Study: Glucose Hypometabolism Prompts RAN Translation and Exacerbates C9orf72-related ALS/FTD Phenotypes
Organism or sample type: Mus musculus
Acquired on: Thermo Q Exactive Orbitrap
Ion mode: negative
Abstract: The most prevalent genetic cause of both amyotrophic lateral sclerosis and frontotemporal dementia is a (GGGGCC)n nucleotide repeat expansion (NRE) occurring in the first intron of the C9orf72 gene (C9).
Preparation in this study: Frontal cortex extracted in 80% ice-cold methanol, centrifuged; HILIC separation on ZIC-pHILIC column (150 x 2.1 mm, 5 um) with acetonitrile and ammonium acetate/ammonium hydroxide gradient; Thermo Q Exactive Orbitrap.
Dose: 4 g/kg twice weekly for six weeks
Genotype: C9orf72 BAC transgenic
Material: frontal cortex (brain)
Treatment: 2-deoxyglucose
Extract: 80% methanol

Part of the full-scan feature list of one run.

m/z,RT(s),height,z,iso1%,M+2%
130.082,426,3.6e4,-,-,-
175.047,427,1.1e5,-,-,-
190.717,427,7.5e4,-,-,-
173.045,427,7.3e4,-,-,-
293.070,427,6.0e4,-,-,-
141.030,427,6.0e4,-,-,-
304.137,427,5.4e4,-,-,-
164.035,427,5.3e4,-,-,-
160.007,427,4.3e4,-,-,-
449.024,427,3.8e4,-,-,-
170.082,427,3.8e4,-,-,-
289.047,427,3.6e4,-,-,-
513.082,427,3.3e4,-,-,-
199.987,427,3.0e4,-,-,-
325.122,427,2.9e4,-,-,-
177.063,429,2.4e5,-,-,-
262.152,429,2.3e5,-,-,-
144.030,429,9.2e4,-,-,-
188.056,429,7.7e4,-,-,-
193.057,429,7.3e4,-,-,-
100.985,429,7.1e4,-,-,-
217.013,429,6.3e4,-,-,-
72.022,429,5.2e4,-,-,-
158.126,429,4.7e4,-,-,-
119.046,429,4.1e4,-,-,-
260.100,429,3.3e4,-,-,-
369.189,429,3.2e4,-,-,-
132.054,430,3.4e5,-,-,-
221.030,430,6.4e4,-,-,-
261.084,430,5.6e4,-,-,-
168.030,430,5.0e4,-,-,-
132.030,430,5.0e4,-,-,-
173.082,430,4.4e4,-,-,-
145.062,430,4.1e4,-,-,-
167.046,430,3.9e4,-,-,-
229.014,430,3.9e4,-,-,-
171.077,430,3.6e4,-,-,-
192.958,430,3.4e4,-,-,-
188.093,430,3.2e4,-,-,-
457.187,430,2.5e4,-,-,-
131.052,431,1.2e5,-,-,-
301.163,431,1.0e5,-,-,-
166.054,431,9.2e4,-,-,-
110.958,431,8.7e4,-,-,-
203.023,431,6.4e4,-,-,-
151.026,431,5.2e4,-,-,-
246.981,431,4.8e4,-,-,-
172.072,431,3.6e4,-,-,-
92.975,431,2.8e4,-,-,-
131.046,431,2.8e4,-,-,-
253.019,432,2.7e5,-,-,-
169.098,432,2.2e5,-,-,-
299.006,432,1.6e5,-,-,-
294.993,432,1.3e5,-,-,-
263.121,432,1.2e5,-,-,-
201.088,432,1.1e5,-,-,-
262.093,432,1.1e5,-,-,-
237.124,432,1.0e5,-,-,-
252.023,432,7.7e4,-,-,-
125.900,432,6.0e4,-,-,-
193.031,432,3.1e4,-,-,-
235.031,432,3.0e4,-,-,-
198.954,432,2.9e4,-,-,-
140.072,432,2.8e4,-,-,-
171.041,432,2.8e4,-,-,-
153.039,432,2.6e4,-,-,-
106.981,433,1.5e5,-,-,-
130.022,433,1.3e5,-,-,-
147.066,433,8.2e4,-,-,-
326.081,433,3.9e4,-,-,-
223.058,433,3.8e4,-,-,-
154.062,433,3.8e4,-,-,-
186.077,433,2.8e4,-,-,-
267.035,433,2.6e4,-,-,-
139.040,433,2.5e4,-,-,-
305.074,435,1.9e5,1,19,15
194.053,435,1.7e5,-,-,-
149.045,435,1.6e5,-,-,-
429.148,435,1.5e5,1,18,-
334.078,435,1.3e5,-,-,-
124.001,435,1.0e5,-,-,-
124.007,435,8.5e4,-,-,-
181.009,435,7.7e4,-,-,-
407.175,435,6.0e4,-,-,-
142.996,435,4.3e4,-,-,-
133.014,435,4.1e4,-,-,-
184.061,435,4.0e4,-,-,-
100.040,435,4.0e4,-,-,-
347.146,435,3.0e4,-,-,-
125.044,435,2.8e4,-,-,-
134.025,435,2.8e4,-,-,-
120.996,435,2.7e4,-,-,-
113.991,435,2.6e4,-,-,-
122.025,436,1.9e5,-,-,-
203.103,436,1.2e5,-,-,-
209.066,436,1.0e5,-,-,-
153.028,436,9.1e4,-,-,-
235.042,436,5.4e4,-,-,-
251.040,436,5.2e4,-,-,-
215.082,436,5.2e4,-,-,-
118.023,436,4.4e4,-,-,-
351.104,436,3.8e4,-,-,-
293.997,436,3.7e4,-,-,-
426.161,436,3.6e4,-,-,-
728.151,436,3.5e4,-,-,-
380.178,436,2.9e4,-,-,-
98.967,436,2.7e4,-,-,-
158.989,436,2.6e4,-,-,-
119.069,436,2.5e4,-,-,-
185.118,436,2.5e4,-,-,-
352.088,437,1.7e5,1,14,-
349.058,437,5.8e4,-,-,-
330.996,437,3.7e4,-,-,-
313.004,437,2.6e4,-,-,-
85.029,438,2.6e5,-,-,-
145.014,438,2.1e5,-,-,-
223.020,438,1.4e5,-,-,-
322.136,438,8.9e4,-,-,-
181.072,438,7.8e4,-,-,-
125.900,438,6.6e4,-,-,-
161.009,438,6.6e4,-,-,-
83.014,438,6.5e4,-,-,-
139.007,438,5.9e4,-,-,-
263.012,438,3.3e4,-,-,-
321.063,438,2.9e4,-,-,-
222.086,438,2.5e4,-,-,-
365.036,439,2.4e5,1,17,-
161.068,439,1.4e5,-,-,-
169.062,439,1.2e5,-,-,-
164.986,439,1.2e5,-,-,-
543.202,439,7.7e4,-,-,-
305.023,439,6.0e4,-,-,-
283.028,439,4.0e4,-,-,-
256.996,439,3.7e4,-,-,-
295.063,439,3.0e4,-,-,-
335.084,439,2.9e4,-,-,-
112.015,439,2.7e4,-,-,-
166.014,439,2.7e4,-,-,-
204.093,439,2.5e4,-,-,-
224.063,441,1.9e5,-,-,-
192.023,441,8.1e4,-,-,-
216.087,441,5.9e4,-,-,-
293.121,441,5.7e4,-,-,-
121.050,441,3.4e4,-,-,-
226.012,442,3.5e5,1,8,31
253.031,442,1.4e5,-,-,-
190.072,442,1.3e5,-,-,-
364.052,442,1.2e5,-,-,-
148.007,442,1.1e5,-,-,-
250.057,442,5.0e4,-,-,-
382.062,442,4.3e4,-,-,-
132.868,442,4.0e4,-,-,-
172.025,442,3.0e4,-,-,-
493.132,442,2.9e4,-,-,-
168.066,442,2.6e4,-,-,-
296.095,442,2.5e4,-,-,-
124.004,443,7.4e4,-,-,-
328.093,443,4.5e4,-,-,-
141.011,443,3.1e4,-,-,-
118.014,443,3.0e4,-,-,-
215.089,444,2.2e5,-,-,-
417.146,444,1.4e5,1,16,-
381.009,444,4.9e4,-,-,-
158.910,444,4.4e4,-,-,-
357.125,444,4.0e4,-,-,-
365.155,444,3.8e4,-,-,-
149.944,444,3.8e4,-,-,-
227.129,444,3.1e4,-,-,-
361.089,444,2.7e4,-,-,-
338.118,446,2.0e5,-,-,-
340.034,446,7.2e4,-,-,-
465.133,446,5.6e4,-,-,-
139.999,446,4.6e4,-,-,-
467.149,446,2.8e4,-,-,-
167.017,446,2.6e4,-,-,-
141.012,446,2.6e4,-,-,-
358.045,447,2.4e5,1,11,-
442.147,447,1.7e5,1,10,-
274.981,447,1.6e5,-,-,-
383.046,447,1.3e5,1,14,-
125.900,447,5.6e4,-,-,-
276.978,447,5.3e4,-,-,-
84.951,447,4.7e4,-,-,-
499.149,447,4.5e4,-,-,-
280.103,447,3.8e4,-,-,-
339.983,447,2.6e4,-,-,-
479.211,448,8.0e4,1,24,-
383.119,448,3.3e4,-,-,-
387.107,448,3.0e4,-,-,-
449.138,448,2.5e4,-,-,-
189.004,449,2.0e5,-,-,-
82.954,449,1.4e5,-,-,-
220.082,449,9.5e4,-,-,-
457.180,449,4.4e4,-,-,-
258.056,449,3.7e4,-,-,-
310.119,449,3.5e4,-,-,-
256.970,449,3.3e4,-,-,-
391.020,449,2.6e4,-,-,-
352.104,449,2.6e4,-,-,-
302.099,451,2.0e5,1,12,-
256.059,451,1.3e5,-,-,-
283.078,451,1.1e5,-,-,-
365.089,451,9.6e4,-,-,-
194.905,451,8.1e4,-,-,-
381.030,451,5.1e4,-,-,-
364.093,451,2.7e4,-,-,-
224.086,451,2.4e4,-,-,-
373.077,452,3.0e5,1,18,-
355.067,452,1.3e5,1,15,-
424.173,452,1.2e5,-,-,-
137.986,452,5.7e4,-,-,-
313.115,452,4.3e4,-,-,-
269.050,452,4.2e4,-,-,-
210.931,452,4.0e4,-,-,-
87.045,452,3.4e4,-,-,-
355.120,452,3.2e4,-,-,-
228.072,452,2.8e4,-,-,-
372.093,452,2.5e4,-,-,-
225.098,453,1.9e5,1,10,-
201.053,453,1.5e5,-,-,-
280.109,453,9.6e4,-,-,-
163.061,453,5.5e4,-,-,-
132.982,453,5.0e4,-,-,-
119.030,453,3.8e4,-,-,-
110.036,453,3.1e4,-,-,-
208.934,455,9.5e4,-,-,-
230.046,455,8.1e4,-,-,-
314.128,455,8.0e4,-,-,-
203.050,455,5.3e4,-,-,-
206.049,455,4.9e4,-,-,-
258.075,455,4.9e4,-,-,-
285.085,455,4.2e4,-,-,-
339.146,455,4.0e4,-,-,-
206.013,455,3.4e4,-,-,-
174.954,455,3.1e4,-,-,-
208.028,455,2.9e4,-,-,-
340.070,456,2.9e5,1,15,-
196.028,456,2.1e5,-,-,-
322.060,456,1.5e5,-,-,-
153.030,456,7.2e4,-,-,-
322.008,456,7.1e4,-,-,-
240.969,456,4.6e4,-,-,-
369.133,456,3.7e4,-,-,-
165.040,456,3.0e4,-,-,-
390.981,456,2.5e4,-,-,-
222.098,457,1.5e5,-,-,-
232.979,457,1.2e5,-,-,-
235.953,457,6.9e4,-,-,-
173.957,457,5.2e4,-,-,-
193.072,457,2.7e4,-,-,-
352.140,458,3.2e5,1,11,-
119.000,458,2.4e4,-,-,-
385.147,460,1.2e5,1,17,-
199.072,460,4.7e4,-,-,-
339.085,460,4.4e4,-,-,-
285.093,460,4.3e4,-,-,-
124.004,461,8.0e4,-,-,-
147.946,461,7.6e4,-,-,-
119.031,461,2.7e4,-,-,-
178.018,462,2.6e5,-,-,-
447.159,462,4.8e4,-,-,-
350.109,462,4.2e4,-,-,-
119.039,462,3.9e4,-,-,-
382.115,462,3.5e4,-,-,-
127.897,462,3.3e4,-,-,-
280.103,462,3.0e4,-,-,-
361.125,462,2.7e4,-,-,-
243.062,463,3.3e5,1,9,-
352.088,463,2.2e5,1,13,-
393.101,463,1.2e5,-,-,-
293.997,463,5.4e4,-,-,-
394.132,463,2.8e4,-,-,-
294.993,464,2.0e5,-,-,-
122.025,464,1.9e5,-,-,-
361.088,464,4.9e4,-,-,-
159.102,464,2.8e4,-,-,-
875.401,464,2.8e4,-,-,-
99.045,464,2.5e4,-,-,-
249.095,466,1.9e5,-,-,-
225.007,466,1.2e5,-,-,-
225.060,466,1.1e5,-,-,-
263.092,466,9.4e4,-,-,-
125.900,466,8.5e4,-,-,-
287.122,466,6.0e4,-,-,-
815.379,466,5.8e4,-,-,-
143.064,466,5.4e4,-,-,-
203.012,466,4.4e4,-,-,-
445.160,466,4.2e4,-,-,-
143.011,466,4.0e4,-,-,-
143.102,466,3.9e4,-,-,-
877.380,467,1.2e5,1,20,-
267.082,467,6.0e4,-,-,-
283.068,467,3.3e4,-,-,-
551.251,467,3.1e4,-,-,-
441.222,467,3.0e4,-,-,-
115.051,467,2.8e4,-,-,-
157.006,467,2.8e4,-,-,-
142.014,467,2.7e4,-,-,-
317.083,467,2.5e4,-,-,-
469.187,467,2.4e4,-,-,-
333.116,467,2.4e4,-,-,-
323.015,467,2.4e4,-,-,-
204.086,468,3.2e5,-,-,-
377.106,468,2.1e5,1,20,-
611.284,468,2.0e5,1,22,-
114.031,468,1.9e5,-,-,-
100.051,468,1.9e5,-,-,-
335.154,468,1.6e5,-,-,-
144.054,468,1.6e5,-,-,-
395.116,468,1.6e5,-,-,-
443.163,468,1.4e5,-,-,-
673.284,468,9.5e4,-,-,-
421.100,468,9.0e4,-,-,-
671.305,468,8.2e4,-,-,-
132.054,468,7.4e4,-,-,-
220.105,468,5.6e4,-,-,-
327.056,468,5.1e4,-,-,-
373.195,468,4.4e4,-,-,-
332.132,468,3.6e4,-,-,-
163.025,468,3.0e4,-,-,-
89.001,469,1.1e5,-,-,-
125.900,469,7.8e4,-,-,-
240.063,469,6.4e4,-,-,-
194.997,469,5.4e4,-,-,-
693.286,469,4.5e4,-,-,-
85.004,469,3.9e4,-,-,-
421.180,469,3.3e4,-,-,-
317.051,469,3.0e4,-,-,-
328.045,469,3.0e4,-,-,-
301.066,469,2.7e4,-,-,-
816.380,469,2.6e4,-,-,-
899.363,469,2.4e4,-,-,-
122.025,470,1.8e5,-,-,-
263.122,470,1.6e5,1,11,-
211.008,470,1.3e5,-,-,-
146.082,470,9.0e4,-,-,-
367.014,470,7.1e4,-,-,-
350.179,470,6.7e4,-,-,-
296.095,470,4.3e4,-,-,-
215.128,470,4.3e4,-,-,-
346.117,470,3.9e4,-,-,-
508.711,470,3.6e4,-,-,-
210.012,470,3.6e4,-,-,-
213.004,472,1.0e5,-,-,-
134.030,472,5.2e4,-,-,-
143.046,472,4.9e4,-,-,-
127.026,472,4.6e4,-,-,-
135.027,473,2.0e5,-,-,-
549.210,473,1.8e5,-,-,-
489.191,473,1.3e5,-,-,-
217.083,473,1.1e5,-,-,-
437.186,473,9.0e4,-,-,-
497.218,473,8.4e4,-,-,-
294.118,473,8.0e4,-,-,-
192.002,473,6.7e4,-,-,-
233.077,473,6.6e4,-,-,-
272.972,473,6.0e4,-,-,-
128.072,473,6.0e4,-,-,-
695.266,473,5.4e4,-,-,-
187.060,473,5.2e4,-,-,-
323.132,474,1.7e5,-,-,-
175.042,474,5.2e4,-,-,-
281.051,475,3.1e5,-,-,-
190.014,475,3.0e5,-,-,-
187.050,475,2.8e5,1,7,-
192.998,475,1.9e5,-,-,-
186.972,475,1.6e5,-,-,-
391.138,475,9.6e4,-,-,-
186.054,475,7.8e4,-,-,-
215.993,475,6.7e4,-,-,-
186.692,475,2.8e4,-,-,-
263.041,476,2.6e5,1,11,-
289.985,476,2.4e5,-,-,-
277.024,476,1.1e5,-,-,-
158.045,476,8.7e4,-,-,-
163.040,476,5.8e4,-,-,-
493.083,476,5.6e4,-,-,-
310.114,476,5.0e4,-,-,-
185.979,476,2.4e4,-,-,-
269.979,478,2.4e5,-,-,-
185.012,478,1.4e5,-,-,-
427.116,478,1.1e5,-,-,-
231.036,478,8.8e4,-,-,-
269.077,478,6.7e4,-,-,-
320.103,478,6.5e4,-,-,-
125.001,479,3.2e5,-,-,-
89.140,479,3.0e5,-,-,-
290.982,479,1.4e5,-,-,-
298.989,479,1.1e5,-,-,-
925.708,479,1.0e5,-,-,-
293.033,479,9.3e4,-,-,-
133.031,479,7.9e4,-,-,-
187.394,479,2.7e4,-,-,-
381.008,479,2.6e4,-,-,-
71.014,480,2.3e5,-,-,-
207.051,480,1.5e5,-,-,-
114.024,480,1.3e5,-,-,-
280.067,480,7.4e4,-,-,-
121.039,480,7.3e4,-,-,-
300.112,480,6.5e4,-,-,-
